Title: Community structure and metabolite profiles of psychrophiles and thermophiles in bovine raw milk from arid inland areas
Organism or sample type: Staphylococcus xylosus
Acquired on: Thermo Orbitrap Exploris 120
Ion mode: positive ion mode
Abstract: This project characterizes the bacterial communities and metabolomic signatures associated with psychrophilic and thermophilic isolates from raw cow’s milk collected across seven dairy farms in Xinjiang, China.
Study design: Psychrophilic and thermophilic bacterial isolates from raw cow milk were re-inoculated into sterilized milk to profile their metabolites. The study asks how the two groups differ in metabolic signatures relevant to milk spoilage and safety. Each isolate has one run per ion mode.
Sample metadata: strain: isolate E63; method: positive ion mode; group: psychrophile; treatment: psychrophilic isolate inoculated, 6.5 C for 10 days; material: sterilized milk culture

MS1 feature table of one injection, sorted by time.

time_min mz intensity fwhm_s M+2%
0.77 558.0885 3.7e5 3 -
0.77 150.1127 1.3e5 2 -
0.77 367.0821 1.3e5 3 -
0.77 427.0766 1.2e5 2 -
0.77 829.2825 1.1e5 3 -
0.77 394.0403 8.3e4 4 -
0.77 413.0875 5.2e4 1 -
0.77 482.1850 5.2e4 1 -
0.77 281.5533 5.1e4 2 -
0.77 613.1627 4.6e4 2 -
0.78 437.0622 3.8e5 3 -
0.78 115.9642 3.7e5 5 -
0.78 106.0500 3.2e5 3 -
0.78 443.1241 1.6e5 3 -
0.78 684.2564 1.5e5 3 -
0.78 900.2052 1.5e5 2 -
0.78 218.5409 1.2e5 3 -
0.78 418.1561 9.3e4 3 -
0.78 136.0483 8.4e4 1 -
0.78 232.0658 5.9e4 2 -
0.78 222.5354 5.3e4 4 -
0.78 109.0225 4.4e4 2 -
0.78 451.1102 4.3e5 2 -
0.78 439.1430 4.2e5 2 -
0.78 221.5363 3.6e5 3 -
0.78 438.0466 3.3e5 3 -
0.78 448.1667 3.2e5 2 -
0.78 246.1105 3.1e5 2 -
0.78 354.1086 2.5e5 3 -
0.78 622.1683 2.3e5 2 -
0.78 203.5636 2.3e5 2 -
0.78 793.2259 1.6e5 2 -
0.78 220.5576 1.5e5 3 -
0.78 211.1003 1.2e5 2 -
0.78 282.0735 1.2e5 3 -
0.78 413.2668 1.1e5 7 -
0.78 148.0607 1.0e5 3 -
0.78 657.6291 8.6e4 2 -
0.78 378.0250 7.3e4 3 -
0.78 447.0454 7.0e4 2 -
